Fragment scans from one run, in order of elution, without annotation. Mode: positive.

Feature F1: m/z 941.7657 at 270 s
175.1331 6
233.1740 5
657.4768 96
924.7295 32
941.7586 100

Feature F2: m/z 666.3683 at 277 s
509.1836 11
565.2462 8
621.3094 98
666.3671 100

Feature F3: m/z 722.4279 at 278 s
102.1291 37
621.3102 15
722.4275 100

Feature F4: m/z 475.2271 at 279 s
147.0200 8
363.1013 8
417.1629 7
418.1597 26
419.1640 100
475.2255 82

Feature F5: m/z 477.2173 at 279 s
215.1426 8
223.0519 16
271.2075 15
279.1140 23
305.0349 14
335.1778 53
361.0969 35
417.1598 100
477.2164 6

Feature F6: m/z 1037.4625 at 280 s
417.1563 24
509.1841 10
565.2481 11
621.3066 100
1037.4611 71

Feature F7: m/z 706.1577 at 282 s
86.0977 15
357.0602 18
373.0976 12
433.0731 6
433.0922 4
449.1005 13
621.3067 35
645.2892 38
646.2504 8
646.3011 100
671.1683 8

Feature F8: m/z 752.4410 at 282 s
132.1384 67
184.0729 5
752.4389 100

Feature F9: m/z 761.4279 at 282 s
84.0825 8
140.1169 19
141.1058 41
141.1397 98
184.0713 86
185.0786 19
309.2765 5
621.3113 10
643.2937 33
644.2955 55
645.2874 13
717.2735 7
761.4203 100

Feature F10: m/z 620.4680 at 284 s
104.1074 2
184.0734 10
223.0489 1
241.1980 1
271.2024 2
277.2191 1
279.1115 1
284.9691 1
335.1760 3
415.1409 4
423.4019 1
437.3958 1
453.1187 3
509.1850 11
525.2188 4
537.2386 1
555.2678 3
565.2484 11
585.2984 1
602.4542 6
605.2764 2
620.4623 100

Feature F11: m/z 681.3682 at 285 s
223.0516 6
271.2056 7
279.1146 8
335.1771 13
453.1221 13
509.1840 40
565.2463 45
621.3079 100
681.3726 13

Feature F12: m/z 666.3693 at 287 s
509.1826 11
565.2443 9
621.3083 96
666.3659 100

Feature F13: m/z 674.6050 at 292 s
284.3303 100
674.6087 24

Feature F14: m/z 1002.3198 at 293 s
89.0608 1
133.0844 2
177.1096 1
309.2786 21
310.2840 4
415.2428 1
432.2791 1
990.9644 2
996.3075 3
996.6465 13
996.9711 1
996.9911 3
1002.3209 100

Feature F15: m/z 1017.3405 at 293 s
133.0842 2
177.1093 2
221.1403 1
309.2777 20
310.2823 6
311.2843 1
327.2009 1
331.1770 1
371.2221 1
397.2911 5
463.2516 1
503.3041 1
591.3643 1
740.5767 1
957.2960 1
1005.9852 2
1011.3281 3
1011.6569 15
1011.9814 3
1012.0120 2
1014.1408 1
1017.3339 100

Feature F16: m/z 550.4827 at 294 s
88.1132 41
317.1032 5
318.1115 2
489.2770 2
490.2550 15
494.2559 2
550.4830 100

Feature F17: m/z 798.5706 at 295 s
149.0234 13
167.0334 5
184.0731 11
279.1602 6
391.2840 79
780.5516 23
798.5641 100

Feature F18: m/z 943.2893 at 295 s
133.0857 5
177.1130 4
309.2790 45
310.2849 2
415.2633 2
912.5297 2
932.2719 2
937.6158 22
937.9468 12
943.2893 100

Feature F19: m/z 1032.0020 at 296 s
133.0855 3
177.1135 3
309.2779 24
310.2819 6
335.2945 1
353.3007 2
419.2203 2
463.2454 1
564.4410 1
727.4995 1
869.5295 1
1020.6505 1
1020.6980 1
1025.9950 3
1026.3320 14
1026.6724 3
1032.0117 100

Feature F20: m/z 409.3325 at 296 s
149.0229 100
150.0259 46
151.0749 5
165.0934 6
167.0345 13
168.0373 8
262.1487 6
279.1600 5
280.1639 12
391.2876 6
392.2881 96
409.3298 34

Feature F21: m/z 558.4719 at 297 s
88.1129 100
89.0609 8
100.1191 6
133.0840 7
371.2156 12
424.8113 21
541.4079 66
556.6469 19

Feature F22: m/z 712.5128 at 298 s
88.1135 10
89.0618 1
133.0826 1
309.2789 5
310.2849 2
375.2034 1
621.3072 3
630.4626 1
695.5599 3
695.5887 1
712.5099 100

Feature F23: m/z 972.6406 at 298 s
133.0865 2
177.1143 3
283.1737 2
309.2780 37
310.2788 4
353.3002 2
371.2223 3
415.2520 3
419.2253 2
441.3522 3
459.2733 3
503.3117 2
547.3371 3
551.3051 2
954.5549 2
961.6255 4
966.9435 3
966.9747 12
967.2848 7
967.3105 13
967.3351 2
972.6442 100

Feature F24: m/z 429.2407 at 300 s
88.1135 2
102.1246 1
165.0895 12
177.0912 1
205.1293 1
309.0408 1
369.0011 1
369.0309 1
429.2401 100

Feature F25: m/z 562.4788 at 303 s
59.0637 10
83.0876 16
88.1134 91
100.1112 100
413.2588 9
467.3821 10
545.3919 21

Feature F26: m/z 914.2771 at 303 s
133.0852 2
177.1133 3
239.1466 2
300.2055 3
309.2761 34
310.2805 10
371.2301 2
375.2014 3
463.2551 2
902.9067 4
908.2520 6
908.5964 14
908.9115 3
908.9370 4
914.2701 100

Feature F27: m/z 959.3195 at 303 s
177.1104 16
309.1793 11
309.2792 100
310.2812 28
311.2943 17
327.2008 13
331.1791 8
344.2380 7
371.2296 15
375.2045 5
388.2462 9
415.2483 21
432.2792 7
459.2810 13
564.3789 11
564.4359 21
608.4736 7
652.4901 7
696.5155 12
899.4832 8
953.6255 58
954.8682 6

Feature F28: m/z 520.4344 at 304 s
88.1135 51
102.1283 27
129.1059 9
130.0941 6
147.1192 3
184.0745 13
263.1255 4
266.9967 5
307.1090 5
355.0708 8
371.1046 4
377.1927 4
414.2733 8
433.1594 4
460.4109 3
485.3969 5
502.3302 3
503.3370 15
520.4393 100

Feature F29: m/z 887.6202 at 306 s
603.4118 100
870.6692 58
887.6208 30

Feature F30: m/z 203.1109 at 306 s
82.9997 61
101.0081 60
102.0942 23
102.1303 7
111.0046 7
116.0680 7
143.0184 7
143.0316 8
143.0543 100
203.1103 58

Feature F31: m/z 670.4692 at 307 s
100.1109 9
119.0823 14
119.0905 5
129.0537 6
239.2373 17
280.1057 19
373.3523 4
385.2932 54
501.3529 22
519.3729 89
519.4053 16
653.3883 51
653.4146 15
653.4445 78
653.4727 51
653.4923 12
653.5058 8
670.4689 100

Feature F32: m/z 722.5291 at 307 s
88.1141 2
102.1289 11
124.9988 2
149.0256 1
184.0732 17
621.3113 1
621.3384 2
635.4916 3
704.5885 2
705.4619 2
720.2367 1
722.5342 100

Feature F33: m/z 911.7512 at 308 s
175.1323 6
233.1738 6
291.2182 5
599.4370 95
894.7224 34
911.7502 100

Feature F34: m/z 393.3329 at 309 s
71.0879 4
149.0221 97
150.0252 100
151.0280 57
167.0343 13
168.0363 11
169.0406 7
280.1613 5
281.1689 9
393.3284 55

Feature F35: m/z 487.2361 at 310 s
147.0216 12
147.1166 6
215.0841 5
305.0297 6
361.0992 9
417.1571 100
427.3686 8
487.2409 58

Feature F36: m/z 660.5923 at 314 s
270.3155 100
660.5943 13

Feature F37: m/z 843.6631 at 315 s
184.0729 20
185.0746 4
277.2157 3
309.2823 4
444.2153 5
447.2679 4
503.2953 22
525.3768 3
559.3848 64
660.4566 4
663.4258 3
723.5422 11
739.5055 37
783.5503 21
784.4455 7
784.4869 3
785.5862 4
825.5831 10
825.6076 3
826.5335 3
826.6316 41
843.6586 100

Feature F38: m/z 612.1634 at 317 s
207.0306 18
223.0629 29
265.0223 5
267.0045 8
281.0505 100
297.0835 74
299.0696 11
355.0704 88
371.1149 4
373.0829 13
595.1368 37
610.2169 4
612.1675 82

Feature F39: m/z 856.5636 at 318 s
59.0620 3
133.0871 1
184.0754 2
309.2849 6
310.2809 2
419.2288 1
448.3509 1
540.4924 2
673.5144 4
700.4817 1
723.5242 4
739.4365 2
771.5176 1
826.5413 1
838.4346 1
850.9068 2
856.5613 100

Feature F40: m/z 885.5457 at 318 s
309.2794 4
339.2903 9
625.5193 80
800.5255 4
885.5369 100

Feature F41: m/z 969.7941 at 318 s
175.1323 5
233.1739 5
291.2219 5
349.2594 4
657.4745 87
952.7718 24
969.7859 100

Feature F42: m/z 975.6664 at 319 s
59.0625 2
89.0617 1
133.0822 1
309.2796 3
337.3041 1
371.2418 1
680.4659 5
723.5386 3
915.4219 2
944.9470 2
975.6545 100

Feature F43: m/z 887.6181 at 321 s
309.2665 9
429.3227 8
441.2924 10
583.3127 8
609.5190 12
610.5256 56
626.5032 7
626.5226 10
627.5294 87
723.5433 18
786.6192 7
800.6031 7
802.5098 21
802.5410 14
829.5500 100
851.5260 12
851.5549 12
869.5302 7
869.5645 31
870.5107 10
870.5472 16
870.6731 10

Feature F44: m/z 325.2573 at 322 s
84.0869 4
88.1139 100
127.0829 8
151.0856 5
157.0612 5
180.1749 5
196.1118 9
208.1710 19
223.1028 10
224.1234 4
238.1531 57
242.1164 4
266.1226 7
283.1368 14
308.2615 15

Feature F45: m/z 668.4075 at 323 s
159.0781 11
215.1432 7
231.0771 7
253.1214 9
309.1851 5
539.2526 12
595.3180 31
623.3350 10
651.3816 100
668.4108 27

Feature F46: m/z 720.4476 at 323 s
184.0738 10
313.1416 6
391.2965 6
621.3453 100

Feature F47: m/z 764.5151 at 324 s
143.1161 1
184.0711 5
309.2789 2
371.2364 1
413.2628 12
575.4992 11
579.5303 9
581.4498 2
581.4794 2
617.1746 2
617.4641 1
623.4813 1
702.3875 1
705.4256 2
705.4523 3
706.5192 9
746.5089 2
747.5319 1
747.5735 1
758.5103 1
758.8457 1
764.5211 100

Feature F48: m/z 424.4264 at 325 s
59.0633 34
89.0594 10
133.0838 20
177.1113 10
239.1476 100
325.2882 8
355.2529 7
364.2564 31
407.3385 48
424.4206 48

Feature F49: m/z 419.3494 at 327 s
57.0725 3
71.0868 5
85.1052 4
88.1131 3
89.1154 1
121.0306 2
127.1494 4
149.0235 33
153.0535 5
167.0344 4
191.1049 1
293.1758 5
336.1574 3
391.3494 4
401.3381 2
402.3383 3
419.3505 100

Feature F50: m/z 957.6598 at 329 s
133.0826 1
184.0741 1
307.2622 7
309.2767 10
375.2127 1
419.2310 1
613.5230 4
653.5284 1
778.5384 1
802.5428 1
858.4736 1
895.4669 3
895.5602 1
897.5215 9
897.5475 2
912.5449 1
940.4520 2
940.6468 3
949.1458 11
954.5893 3
954.9426 1
957.6580 100

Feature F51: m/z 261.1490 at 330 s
54.9915 11
59.0657 11
96.9589 9
98.9784 93
99.9784 36
123.0822 16
140.0078 17
141.0042 92
141.0404 86
159.0298 85
159.0448 18
160.0356 58
177.0739 51
201.0179 48
201.0629 48
219.1007 100
261.1504 66

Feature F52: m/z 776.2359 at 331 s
146.9812 3
184.0717 6
223.0600 4
266.9979 5
281.0507 13
297.0794 5
341.0161 11
355.0686 24
371.0990 34
389.1128 3
429.0869 15
445.1161 16
503.1062 11
519.1357 5
571.4722 6
593.4511 60
717.4404 66
741.1868 12
776.2263 100

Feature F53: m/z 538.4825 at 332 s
71.0860 1
88.1138 31
151.0747 2
165.0960 4
179.1063 2
205.1190 2
243.1702 2
279.1886 9
293.2126 3
409.3350 10
413.2769 3
451.3797 24
538.4838 100

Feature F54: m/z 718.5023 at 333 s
89.0588 3
133.0879 3
177.1134 3
184.0709 19
185.0744 4
309.2785 63
310.2878 4
712.8219 9
713.1510 7
718.4996 100

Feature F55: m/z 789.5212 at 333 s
184.0729 16
730.5370 10
731.5414 100

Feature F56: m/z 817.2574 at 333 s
179.1057 14
184.0717 15
219.1747 22
491.2912 5
730.5388 100
758.4402 6
800.5079 12
800.5327 9
817.2596 14

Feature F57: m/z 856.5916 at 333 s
184.0732 32
185.0750 6
577.5178 24
578.5199 36
579.5254 100
673.5065 4
754.5457 6
755.5386 46
797.5063 6
798.5570 12
821.5539 4
839.5520 23

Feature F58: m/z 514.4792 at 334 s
88.1130 63
100.1158 7
132.1389 3
133.0804 4
192.1454 5
327.2097 3
328.1978 12
413.2758 11
497.3779 4
514.4843 100

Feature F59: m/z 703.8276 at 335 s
184.0727 100
309.2784 67
310.2850 13
459.2772 4
547.4207 5
692.4799 4
698.1477 15
698.4893 7
703.8260 43

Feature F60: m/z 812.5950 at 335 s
184.0730 14
752.5179 5
754.5362 100
812.5979 41

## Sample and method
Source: Rattus norvegicus
Strain: high capacity runner (HCR)
Time: 4 week of age
Treatment: untrained control
Sex: Male
Material: plasma
Method: RP LC-QTOF
Project: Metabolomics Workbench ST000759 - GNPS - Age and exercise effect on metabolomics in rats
